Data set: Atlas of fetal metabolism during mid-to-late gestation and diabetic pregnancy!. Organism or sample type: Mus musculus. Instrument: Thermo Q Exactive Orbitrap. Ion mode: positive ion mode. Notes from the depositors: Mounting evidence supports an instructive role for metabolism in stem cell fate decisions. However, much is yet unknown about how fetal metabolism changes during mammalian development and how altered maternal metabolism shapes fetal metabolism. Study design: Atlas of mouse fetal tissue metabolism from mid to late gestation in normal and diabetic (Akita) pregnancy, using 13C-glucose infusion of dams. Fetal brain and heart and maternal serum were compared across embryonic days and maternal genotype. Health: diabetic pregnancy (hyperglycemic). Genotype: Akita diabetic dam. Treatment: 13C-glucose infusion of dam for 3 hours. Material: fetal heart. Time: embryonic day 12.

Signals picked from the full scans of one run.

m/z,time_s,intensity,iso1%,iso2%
134.135,310,7.2e4,-,-
261.084,310,7.0e4,-,-
366.130,310,5.0e4,-,-
134.112,310,4.6e4,-,-
184.071,310,4.4e4,-,-
201.071,310,4.3e4,-,-
201.091,310,3.9e4,-,-
418.163,310,3.7e4,-,-
201.016,310,3.5e4,-,-
312.095,310,3.4e4,-,-
406.181,310,2.7e4,-,-
867.128,310,2.7e4,-,-
856.190,310,2.6e4,-,-
134.096,310,2.0e4,-,-
203.183,310,1.8e4,-,-
198.112,310,1.7e4,-,-
322.052,310,1.6e4,-,-
461.165,310,1.6e4,-,-
212.084,313,1.9e5,-,-
119.070,313,1.4e5,-,-
160.060,313,1.3e5,-,-
634.167,313,1.1e5,20,-
231.097,313,1.1e5,-,-
409.082,313,8.9e4,-,-
431.064,313,7.4e4,-,-
82.989,313,6.4e4,-,-
147.076,313,6.0e4,-,-
165.031,313,5.2e4,-,-
162.112,313,5.2e4,-,-
212.135,313,4.9e4,-,-
631.109,313,4.5e4,-,-
134.076,313,4.5e4,-,-
320.110,313,4.4e4,-,-
661.079,313,4.0e4,-,-
439.183,313,3.8e4,-,-
839.132,313,3.8e4,-,-
308.090,313,3.8e4,-,-
134.122,313,3.6e4,-,-
639.088,313,3.6e4,-,-
515.203,313,3.5e4,-,-
443.053,313,3.4e4,-,-
483.045,313,3.3e4,-,-
167.045,313,2.9e4,-,-
183.041,313,2.7e4,-,-
243.137,313,2.3e4,-,-
244.075,313,2.2e4,-,-
814.224,313,2.1e4,-,-
238.107,313,2.0e4,-,-
300.308,313,1.7e4,-,-
468.243,313,1.7e4,-,-
71.678,313,1.5e4,-,-
412.139,316,2.0e5,16,-
116.107,316,1.9e5,-,-
445.060,316,1.8e5,13,-
201.019,316,1.4e5,-,-
201.044,316,1.4e5,-,-
423.182,316,1.2e5,18,-
201.128,316,1.1e5,-,-
279.029,316,1.1e5,-,-
439.053,316,9.2e4,-,-
501.055,316,8.6e4,-,-
313.175,316,6.5e4,-,-
101.060,316,5.9e4,-,-
246.110,316,5.4e4,-,-
201.039,316,5.1e4,-,-
264.060,316,4.1e4,-,-
382.092,316,3.5e4,-,-
98.097,316,3.4e4,-,-
512.165,316,3.4e4,-,-
295.128,316,3.2e4,-,-
201.012,316,3.1e4,-,-
861.113,316,3.1e4,-,-
201.066,316,2.7e4,-,-
178.107,316,2.6e4,-,-
168.069,316,2.6e4,-,-
642.151,316,2.5e4,-,-
823.154,316,1.9e4,-,-
206.066,316,1.9e4,-,-
186.076,316,1.7e4,-,-
672.121,316,1.7e4,-,-
141.091,316,1.5e4,-,-
348.141,320,1.8e5,9,-
215.094,320,8.7e4,-,-
212.073,320,6.9e4,-,-
228.123,320,5.5e4,-,-
276.195,320,5.2e4,-,-
134.112,320,5.2e4,-,-
266.123,320,4.8e4,-,-
645.209,320,4.5e4,-,-
845.143,320,4.0e4,-,-
461.034,320,3.7e4,-,-
135.114,320,3.1e4,-,-
212.120,320,2.7e4,-,-
274.104,320,2.3e4,-,-
81.045,320,1.9e4,-,-
201.112,320,1.9e4,-,-
232.118,320,1.8e4,-,-
117.102,320,1.7e4,-,-
786.597,320,1.7e4,-,-
231.143,320,1.6e4,-,-
421.200,320,1.4e4,-,-
282.083,323,1.7e5,12,-
175.071,323,1.6e5,-,-
444.137,323,1.4e5,22,-
258.119,323,1.2e5,-,-
656.147,323,1.2e5,23,-
212.111,323,8.3e4,-,-
201.064,323,7.8e4,-,-
278.123,323,7.3e4,-,-
222.097,323,5.0e4,-,-
238.128,323,4.1e4,-,-
134.113,323,3.8e4,-,-
301.011,323,3.8e4,-,-
614.180,323,3.0e4,-,-
467.042,323,2.9e4,-,-
158.045,323,2.9e4,-,-
342.202,323,2.8e4,-,-
512.098,323,2.7e4,-,-
284.143,323,2.6e4,-,-
212.341,323,1.8e4,-,-
100.112,323,1.7e4,-,-
280.162,323,1.5e4,-,-
186.149,323,1.5e4,-,-
104.059,323,1.5e4,-,-
213.159,323,1.5e4,-,-
212.086,326,2.0e5,-,-
224.112,326,1.6e5,-,-
212.105,326,1.5e5,-,-
529.218,326,9.4e4,-,-
396.108,326,6.9e4,-,-
518.176,326,5.7e4,-,-
206.138,326,3.9e4,-,-
134.101,326,3.8e4,-,-
359.184,326,3.3e4,-,-
840.207,326,2.4e4,-,-
373.136,326,2.3e4,-,-
380.191,326,2.2e4,-,-
198.123,326,2.0e4,-,-
384.220,326,1.6e4,-,-
439.210,326,1.6e4,-,-
226.107,326,1.6e4,-,-
493.170,326,1.5e4,-,-
104.083,326,1.4e4,-,-
617.179,329,1.6e5,23,-
210.043,329,1.1e5,-,-
356.217,329,1.1e5,17,-
358.106,329,6.9e4,29,-
188.092,329,5.4e4,-,-
455.180,329,4.6e4,-,-
218.113,329,4.5e4,-,-
277.085,329,4.2e4,-,-
212.078,329,4.1e4,-,-
100.040,329,3.9e4,-,-
312.165,329,2.4e4,-,-
432.069,329,2.3e4,-,-
500.296,329,1.9e4,-,-
127.050,329,1.9e4,-,-
437.042,329,1.7e4,-,-
212.062,332,1.6e5,-,-
282.119,332,1.3e5,-,-
118.073,332,1.3e5,-,-
733.254,332,1.2e5,56,14
118.052,332,1.0e5,-,-
118.101,332,1.0e5,-,-
245.016,332,1.0e5,-,-
400.114,332,9.4e4,20,-
482.154,332,8.7e4,-,-
563.550,332,8.4e4,42,-
212.012,332,7.0e4,-,-
118.095,332,5.3e4,-,-
187.071,332,5.3e4,-,-
212.051,332,5.2e4,-,-
399.357,332,4.5e4,-,-
296.258,332,3.6e4,-,-
177.087,332,3.3e4,-,-
589.219,332,3.1e4,-,-
376.116,332,2.5e4,-,-
387.179,332,2.3e4,-,-
196.097,332,2.1e4,-,-
164.074,332,1.5e4,-,-
194.102,335,1.9e5,-,-
341.173,335,1.5e5,13,-
212.116,335,6.2e4,-,-
212.136,335,5.5e4,-,-
217.068,335,4.5e4,-,-
269.135,335,4.4e4,-,-
118.104,335,4.3e4,-,-
288.202,335,4.0e4,-,-
216.123,335,3.7e4,-,-
164.067,335,3.1e4,-,-
422.182,335,3.1e4,-,-
298.273,335,3.0e4,-,-
84.081,335,2.3e4,-,-
384.178,335,2.2e4,-,-
171.089,335,2.0e4,-,-
304.150,335,1.8e4,-,-
284.294,335,1.7e4,-,-
225.116,335,1.5e4,-,-
180.044,335,1.4e4,-,-
267.058,339,5.6e4,-,-
255.120,339,3.5e4,-,-
286.114,339,2.6e4,-,-
235.092,339,2.2e4,-,-
404.147,339,2.2e4,-,-
897.445,339,1.6e4,-,-
133.061,342,2.0e5,-,-
786.163,342,6.9e4,33,-
244.128,342,5.8e4,-,-
203.102,342,5.7e4,-,-
257.074,342,3.5e4,-,-
478.146,342,2.4e4,-,-
113.035,342,1.4e4,-,-
316.115,345,1.7e5,17,-
118.083,345,8.3e4,-,-
185.165,345,7.6e4,-,-
174.038,345,7.0e4,-,-
422.158,345,6.4e4,-,-
203.139,345,5.3e4,-,-
381.179,345,3.2e4,-,-
163.039,345,2.6e4,-,-
181.049,345,1.8e4,-,-
190.126,345,1.6e4,-,-
267.119,348,7.9e4,-,-
190.012,348,2.9e4,-,-
150.112,348,2.3e4,-,-
246.094,348,1.9e4,-,-
245.149,348,1.8e4,-,-
457.109,348,1.2e4,-,-
115.050,351,1.4e5,-,-
248.123,351,1.0e5,-,-
371.121,351,5.1e4,-,-
155.042,351,3.1e4,-,-
468.161,351,2.6e4,-,-
448.084,351,2.0e4,-,-
189.123,355,1.8e5,-,-
120.084,355,1.2e5,-,-
354.201,355,1.1e5,26,-
272.079,355,7.2e4,-,-
260.196,355,5.5e4,-,-
211.105,355,4.2e4,-,-
461.137,355,3.0e4,-,-
360.078,355,2.3e4,-,-
243.108,355,2.2e4,-,-
136.075,358,1.8e5,-,-
254.123,358,1.4e5,-,-
286.175,358,1.2e5,-,-
160.034,358,1.1e5,-,-
397.341,358,1.0e5,-,-
226.045,358,8.2e4,-,-
309.147,358,8.2e4,-,-
253.115,358,6.6e4,-,-
157.097,358,6.5e4,-,-
563.549,358,6.3e4,-,-
212.179,358,4.9e4,-,-
387.142,358,4.0e4,-,-
306.080,358,4.0e4,-,-
204.063,358,3.2e4,-,-
602.358,358,3.2e4,-,-
437.131,358,2.4e4,-,-
245.124,358,2.3e4,-,-
161.092,361,1.9e5,-,-
343.233,361,1.7e5,15,-
165.054,361,1.5e5,15,-
172.120,361,9.8e4,-,-
198.089,361,7.4e4,-,-
284.098,361,7.1e4,-,-
154.026,361,5.4e4,-,-
209.068,361,5.4e4,-,-
219.134,361,5.2e4,-,-
147.044,361,5.0e4,-,-
498.279,361,4.4e4,-,-
393.168,361,4.0e4,-,-
123.044,361,4.0e4,-,-
279.100,361,2.7e4,-,-
146.165,361,2.5e4,-,-
116.089,365,1.6e5,-,-
364.090,365,3.1e4,-,-
339.620,365,2.3e4,-,-
188.035,368,1.1e5,-,-
160.108,368,9.1e4,-,-
116.097,368,4.4e4,-,-
160.126,371,2.0e5,-,-
369.212,371,1.2e5,-,-
364.116,371,1.1e5,-,-
160.105,371,5.8e4,-,-
386.098,371,4.4e4,-,-
152.047,374,1.1e5,-,-
160.161,374,9.9e4,-,-
201.123,374,9.9e4,-,-
160.079,374,9.3e4,-,-
154.044,374,5.1e4,-,-
123.040,374,3.7e4,-,-
237.196,374,3.1e4,-,-
247.128,374,2.9e4,-,-
79.022,378,1.6e5,-,-
161.130,378,1.1e5,-,-
213.063,378,9.6e4,-,-
385.128,378,8.9e4,-,-
392.095,378,6.4e4,-,-
183.043,378,4.6e4,-,-
244.118,378,3.9e4,-,-
85.028,378,3.2e4,-,-
155.107,378,3.0e4,-,-
130.159,378,3.0e4,-,-
97.992,378,2.7e4,-,-
160.109,381,1.7e5,-,-
160.187,381,1.1e5,-,-
181.008,381,1.1e5,-,-
167.154,381,9.8e4,-,-
160.119,381,7.6e4,-,-
291.021,381,6.9e4,-,-
102.092,381,6.5e4,-,-
160.081,381,6.3e4,-,-
502.108,381,3.3e4,-,-
188.128,381,3.3e4,-,-
260.074,381,2.6e4,-,-
199.036,384,1.3e5,-,-
480.127,384,9.2e4,-,-
144.102,384,5.2e4,-,-
266.123,384,3.1e4,-,-
124.097,384,2.0e4,-,-
262.128,387,1.4e5,-,-
105.074,387,9.5e4,-,-
357.212,387,4.9e4,-,-
164.066,387,3.9e4,-,-
330.169,387,3.6e4,-,-
284.285,387,2.9e4,-,-
296.258,387,2.3e4,-,-
168.076,390,1.2e5,-,-
209.073,390,8.5e4,-,-
408.143,390,8.4e4,-,-
259.092,390,8.0e4,-,-
129.066,390,6.6e4,-,-
292.035,390,6.3e4,-,-
220.117,390,3.4e4,-,-
206.062,390,3.1e4,-,-
307.059,390,2.8e4,-,-
204.086,390,2.3e4,-,-
330.129,390,2.3e4,-,-
432.236,390,2.3e4,-,-
141.999,390,1.9e4,-,-
150.076,390,1.8e4,-,-
711.068,394,1.5e5,-,-
413.096,394,9.6e4,-,-
322.106,394,9.0e4,-,-
289.048,394,7.8e4,-,-
669.179,394,4.7e4,38,-
210.076,394,3.5e4,-,-
755.215,394,3.0e4,-,-
183.097,394,2.7e4,-,-
169.122,394,2.6e4,-,-
344.089,394,2.5e4,-,-
274.176,394,2.4e4,-,-
543.162,394,2.2e4,-,-
151.111,394,1.9e4,-,-
152.128,394,1.8e4,-,-
89.035,394,1.7e4,-,-
248.112,397,7.9e4,-,-
332.075,397,6.3e4,-,-
440.205,397,4.7e4,-,-
338.341,397,4.3e4,-,-
264.107,397,3.9e4,-,-
356.090,397,3.6e4,-,-
179.063,397,2.5e4,-,-
243.137,397,2.1e4,-,-
183.086,400,2.0e5,-,-
261.138,400,1.2e5,-,-
574.093,400,1.1e5,-,-
286.114,400,1.1e5,-,-
287.135,400,9.9e4,-,-
493.205,400,7.8e4,37,-
204.098,400,7.0e4,-,-
485.177,400,6.6e4,-,-
200.113,400,5.9e4,-,-
309.116,400,5.6e4,-,-
259.131,400,5.5e4,-,-
120.078,400,5.0e4,-,-
260.134,400,4.6e4,-,-
499.226,400,3.7e4,-,-
488.187,400,2.6e4,-,-
326.082,400,2.6e4,-,-
216.086,400,2.4e4,-,-
466.205,400,2.3e4,-,-
193.133,400,2.1e4,-,-
206.133,400,2.1e4,-,-
185.093,400,2.0e4,-,-
188.092,400,1.8e4,-,-
187.107,400,1.7e4,-,-
280.109,403,2.0e5,11,-
277.099,403,1.8e5,31,25
212.084,403,1.8e5,-,-
212.086,403,1.6e5,-,-
515.187,403,1.5e5,41,26
307.110,403,1.4e5,28,-
275.093,403,1.4e5,-,-
276.096,403,1.2e5,-,-
120.030,403,1.1e5,-,-
320.074,403,1.0e5,26,-
521.207,403,7.9e4,-,-
326.093,403,4.6e4,-,-
